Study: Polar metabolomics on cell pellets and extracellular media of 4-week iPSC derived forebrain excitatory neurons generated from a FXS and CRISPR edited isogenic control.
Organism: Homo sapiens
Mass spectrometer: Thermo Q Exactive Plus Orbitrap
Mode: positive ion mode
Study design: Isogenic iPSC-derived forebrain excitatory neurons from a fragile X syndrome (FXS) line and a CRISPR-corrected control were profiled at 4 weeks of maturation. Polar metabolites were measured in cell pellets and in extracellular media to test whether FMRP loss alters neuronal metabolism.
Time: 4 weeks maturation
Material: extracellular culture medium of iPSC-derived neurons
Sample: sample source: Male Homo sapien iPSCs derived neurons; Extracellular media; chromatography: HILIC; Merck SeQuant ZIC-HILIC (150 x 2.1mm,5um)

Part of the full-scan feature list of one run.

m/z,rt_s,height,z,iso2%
86.097,332,2.1e8,-,-
715.303,332,1.1e7,1,-
240.104,332,9.9e6,-,-
953.401,332,2.1e6,1,26
152.037,332,1.3e6,-,-
370.200,333,5.3e7,1,5
99.091,333,1.3e6,-,-
132.112,333,1.3e6,-,-
87.094,333,1.3e6,-,-
239.101,335,2.5e7,-,-
239.090,335,5.4e6,-,-
132.102,336,5.3e8,1,1
86.097,336,3.1e8,1,-
133.099,336,2.1e6,-,-
80.050,336,1.4e6,-,-
133.032,339,8.1e6,-,-
118.087,339,7.0e6,1,-
173.129,339,5.6e6,1,-
131.118,339,3.3e6,1,-
239.082,339,2.7e6,-,-
86.100,339,2.4e6,1,-
239.126,339,2.2e6,-,-
132.109,339,1.1e6,-,-
238.984,339,9.4e5,-,-
104.053,340,4.2e6,1,-
88.076,340,3.2e6,-,-
132.092,340,1.4e6,-,-
388.157,343,3.4e6,1,-
188.061,345,8.3e5,-,-
150.058,346,6.0e7,1,5
133.032,346,2.1e7,1,5
104.053,346,5.9e6,-,-
130.159,346,5.4e6,1,-
146.060,346,4.6e6,1,-
156.072,346,1.9e6,-,-
72.081,346,1.6e6,-,-
102.055,346,1.1e6,-,-
188.071,347,1.1e8,1,-
205.097,347,9.9e7,1,-
443.196,347,1.8e7,1,4
232.118,347,7.2e6,1,-
499.187,347,6.1e6,-,-
159.092,347,3.3e6,1,-
118.065,347,2.5e6,1,-
132.081,347,1.8e6,1,-
170.060,347,9.6e5,-,-
515.161,347,9.4e5,1,-
144.081,349,2.4e6,1,10
261.088,352,1.2e7,1,5
277.062,352,4.9e6,1,10
104.053,352,3.4e6,-,-
302.114,352,9.8e5,-,-
116.071,353,2.2e6,-,-
172.097,353,1.7e6,-,-
139.050,355,1.4e7,1,-
120.081,355,1.1e6,-,-
147.113,356,2.0e6,1,-
283.070,356,8.5e5,-,-
138.055,357,1.5e6,1,56
115.123,357,1.3e6,1,-
127.087,357,1.1e6,-,-
112.051,359,2.7e6,1,-
244.093,359,1.1e6,1,-
74.097,360,7.0e6,-,-
88.076,360,4.5e6,-,-
266.075,360,1.1e6,1,-
90.092,362,8.5e5,-,-
116.071,365,2.0e6,-,-
72.081,370,4.8e6,-,-
111.092,370,1.7e6,-,-
100.112,370,1.2e6,-,-
113.108,372,3.3e6,-,-
152.057,372,1.8e6,1,-
72.081,373,1.0e7,-,-
116.071,375,2.6e6,-,-
174.039,375,1.3e6,-,-
104.071,375,1.3e6,1,-
127.050,375,1.0e6,-,-
72.081,376,4.5e7,-,-
127.050,378,1.3e6,-,-
129.102,379,1.3e6,-,-
73.085,380,8.6e6,-,-
86.097,380,7.5e6,-,-
162.050,380,1.1e6,-,-
72.081,382,1.8e8,1,-
159.113,382,6.6e6,1,-
118.082,382,3.0e6,-,-
119.084,382,1.5e6,1,12
80.050,382,1.3e6,-,-
118.095,382,1.1e6,-,-
116.071,383,9.9e6,-,-
96.081,383,1.5e6,-,-
123.103,383,1.0e6,-,-
118.087,385,4.9e8,1,-
72.081,385,2.1e8,1,-
73.085,385,1.0e7,1,-
119.084,385,1.8e6,1,-
308.134,388,9.2e6,1,3
70.066,388,8.4e6,-,-
342.118,388,5.3e6,-,-
364.100,388,1.4e6,-,-
116.071,389,3.4e8,-,-
74.097,390,4.8e6,-,-
70.066,392,6.4e7,-,-
343.122,392,1.3e6,-,-
116.071,393,1.6e9,-,-
337.179,393,1.8e6,-,-
138.053,395,2.6e6,-,-
330.116,395,1.5e6,-,-
192.576,395,1.4e6,-,-
231.134,395,1.1e6,-,-
116.057,396,1.7e6,-,-
368.167,398,3.6e6,1,17
182.092,398,1.8e6,-,-
160.035,398,1.7e6,-,-
310.107,398,1.2e6,-,-
98.060,398,1.1e6,-,-
116.071,399,2.0e9,1,-
117.074,399,1.1e8,1,-
70.066,399,1.0e8,1,-
239.106,399,5.8e6,-,-
354.169,399,3.3e6,-,-
277.062,399,1.1e6,-,-
157.097,400,1.2e7,1,-
261.088,400,3.2e6,-,-
121.088,400,2.7e6,-,-
116.079,402,5.8e6,-,-
116.084,402,3.1e6,-,-
116.111,402,2.6e6,-,-
116.060,402,2.4e6,-,-
244.098,402,1.2e6,-,-
70.066,403,7.9e7,1,-
250.051,403,2.4e6,-,-
234.077,405,4.8e6,-,-
74.097,405,4.5e6,-,-
116.081,405,2.3e6,-,-
116.032,405,1.4e6,-,-
182.081,406,2.3e7,1,-
136.076,406,6.5e6,1,-
117.068,406,6.1e6,-,-
165.055,406,5.4e6,1,-
147.044,406,1.3e6,1,-
123.044,407,2.4e6,-,-
119.049,407,1.3e6,-,-
118.077,409,3.1e6,-,-
226.045,409,1.2e6,-,-
116.112,409,1.0e6,-,-
90.092,412,8.6e5,-,-
74.097,413,6.7e6,-,-
117.068,413,8.7e5,-,-
218.102,415,2.4e6,-,-
239.106,416,4.0e6,1,-
86.097,417,5.0e6,-,-
122.081,419,1.2e7,1,-
113.108,419,3.2e6,-,-
104.071,419,1.5e6,1,-
115.123,419,1.1e6,-,-
162.113,423,1.6e8,1,1
131.118,426,1.7e6,-,-
70.066,426,1.6e6,-,-
128.954,426,9.4e5,-,-
123.041,427,1.0e6,-,-
100.113,429,9.0e5,-,-
74.097,430,6.6e6,-,-
166.053,433,2.0e6,-,-
124.087,435,8.2e5,-,-
111.092,436,1.7e6,-,-
123.056,436,1.5e6,-,-
255.101,438,2.0e6,1,5
74.097,440,6.5e6,-,-
168.077,442,2.7e6,1,-
294.118,443,7.0e7,1,2
276.108,443,4.1e6,1,-
248.113,443,1.0e6,1,-
239.106,448,4.9e6,1,5
86.097,448,4.3e6,-,-
72.081,448,4.1e6,-,-
381.129,449,3.3e6,1,3
282.118,449,1.1e6,1,-
111.092,455,1.8e6,-,-
110.072,458,1.4e6,-,-
111.092,459,1.7e6,-,-
102.055,460,1.6e7,-,-
131.118,460,1.4e6,-,-
74.061,462,2.3e7,1,-
164.029,462,2.7e6,1,-
212.095,463,2.9e7,1,4
222.116,463,6.2e6,1,4
234.077,463,4.4e6,1,5
72.081,463,4.1e6,-,-
97.077,463,1.5e6,-,-
365.105,463,1.0e6,1,-
214.067,463,8.3e5,1,19
120.066,465,2.0e8,1,1
102.055,465,4.2e7,1,-
74.061,465,3.9e7,1,-
121.069,465,9.0e6,1,-
195.080,465,1.7e6,-,-
161.092,465,1.5e6,-,-
84.045,465,1.3e6,-,-
